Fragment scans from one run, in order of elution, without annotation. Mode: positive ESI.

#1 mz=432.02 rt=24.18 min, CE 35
385.26 4
399.06 56
400.15 46
413.07 38
414.08 48
414.98 100
416.05 80

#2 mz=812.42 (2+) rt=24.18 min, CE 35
666.72 16
680.23 28
681.03 51
723.66 13
736.94 56
737.58 100
738.42 8
788.85 18
789.49 11
794.16 13
802.93 15
1067.52 8
1165.74 12
1166.63 18

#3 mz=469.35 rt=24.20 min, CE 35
320.43 41
321.08 43
353.03 46
354.17 22
407.70 24
408.96 48
425.03 32
425.86 20
427.88 20
439.00 30
451.03 35
452.86 100
453.94 62
455.02 87

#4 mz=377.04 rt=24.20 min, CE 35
308.12 40
309.01 100

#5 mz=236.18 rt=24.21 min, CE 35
86.14 69
87.21 40
151.10 8
166.07 100
221.17 4

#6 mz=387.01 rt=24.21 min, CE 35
339.02 16
339.96 14
350.02 27
350.99 65
352.95 28
353.96 65
355.08 19
355.92 38
356.76 4
367.86 24
368.84 54
370.08 7
371.00 44
371.94 100

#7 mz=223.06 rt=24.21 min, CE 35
207.08 100
209.05 8

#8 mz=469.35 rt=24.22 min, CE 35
320.32 38
321.27 38
337.09 40
353.10 56
355.20 27
409.08 28
424.73 35
425.84 36
428.12 27
438.79 29
451.01 59
453.00 100
454.04 62
455.02 43

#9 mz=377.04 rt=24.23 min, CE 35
308.04 34
308.98 100

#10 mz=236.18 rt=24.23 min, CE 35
86.12 75
87.12 39
151.14 8
166.10 100

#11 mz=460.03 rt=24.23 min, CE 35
413.10 5
427.09 10
429.12 22
441.90 100
443.89 14

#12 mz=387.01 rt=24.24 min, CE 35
338.04 10
339.06 22
340.12 14
350.03 53
351.06 75
353.07 64
354.07 82
354.99 37
355.90 48
367.79 49
368.86 53
370.17 12
371.11 100
371.98 100

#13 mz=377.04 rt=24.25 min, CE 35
307.98 29
308.97 100

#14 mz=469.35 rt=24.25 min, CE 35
320.20 20
353.12 100
354.13 18
355.08 20
411.08 20
425.12 39
426.01 37
427.23 16
438.87 32
451.09 45
452.87 73
453.92 49
454.93 47
460.55 16

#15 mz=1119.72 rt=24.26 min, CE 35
795.48 24
1080.45 40
1082.26 100
1099.42 19

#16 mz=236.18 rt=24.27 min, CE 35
86.11 69
87.10 35
151.08 8
166.10 100

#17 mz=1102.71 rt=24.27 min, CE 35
339.11 9
485.29 14
486.18 15
607.37 9
608.33 15
647.35 27
648.36 30
665.29 72
666.41 100
892.46 16
893.37 14
1044.61 25
1084.25 28
1084.87 28

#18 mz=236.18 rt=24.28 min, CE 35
86.15 69
87.18 36
151.10 9
166.07 100

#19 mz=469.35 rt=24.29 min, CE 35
320.09 57
321.13 69
337.99 36
352.13 40
353.12 47
377.04 30
408.95 33
425.03 72
426.11 38
438.84 57
451.07 58
453.10 100
454.05 75
454.95 61

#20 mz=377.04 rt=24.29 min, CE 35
308.01 35
308.98 100
360.94 4

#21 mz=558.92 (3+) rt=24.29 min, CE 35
456.49 15
462.38 82
463.07 11
465.79 14
471.18 8
471.81 100
497.94 5
503.59 22
509.68 4
543.90 9
546.12 4
546.91 24
583.31 4
706.82 5

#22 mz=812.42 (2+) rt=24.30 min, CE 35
667.02 13
680.04 11
680.77 48
681.50 13
723.62 12
736.77 35
737.50 100
788.94 20
789.78 7
794.16 12
802.68 11
1164.74 7
1165.63 10
1166.58 16

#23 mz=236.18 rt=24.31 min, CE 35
86.08 78
87.10 44
151.14 9
166.10 100
221.15 4

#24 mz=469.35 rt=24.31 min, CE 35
321.19 34
336.75 21
353.16 64
354.13 48
392.84 22
408.91 36
424.97 28
426.05 32
438.91 54
451.10 80
452.97 92
453.87 70
454.97 100
469.09 28

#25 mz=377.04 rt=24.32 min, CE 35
308.04 36
308.97 100

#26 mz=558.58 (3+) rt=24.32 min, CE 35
456.39 11
461.80 12
462.48 80
465.83 18
471.05 11
471.75 100
497.08 6
503.28 18
509.24 9
537.54 6
543.84 12
546.46 13
547.11 19
706.71 5

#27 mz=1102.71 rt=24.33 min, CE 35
485.55 10
486.37 10
487.38 7
607.31 7
608.40 13
647.33 18
648.43 28
665.27 75
666.34 100
892.30 11
893.32 10
971.57 6
1044.61 24
1084.67 46

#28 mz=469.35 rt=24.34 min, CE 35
320.22 27
321.18 29
322.06 25
352.24 24
353.12 77
408.75 40
412.73 17
423.06 19
424.93 33
438.93 65
451.11 38
452.85 100
453.92 56
455.00 66

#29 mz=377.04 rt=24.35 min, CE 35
308.06 41
308.97 100

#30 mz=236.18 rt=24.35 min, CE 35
86.13 70
87.14 39
151.16 11
166.07 100
221.16 3

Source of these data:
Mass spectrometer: LTQ-FT (Thermo Fisher Scientific)
Sample: a blank or control run
Data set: Comaparaive metabolite analysis of three Allium species
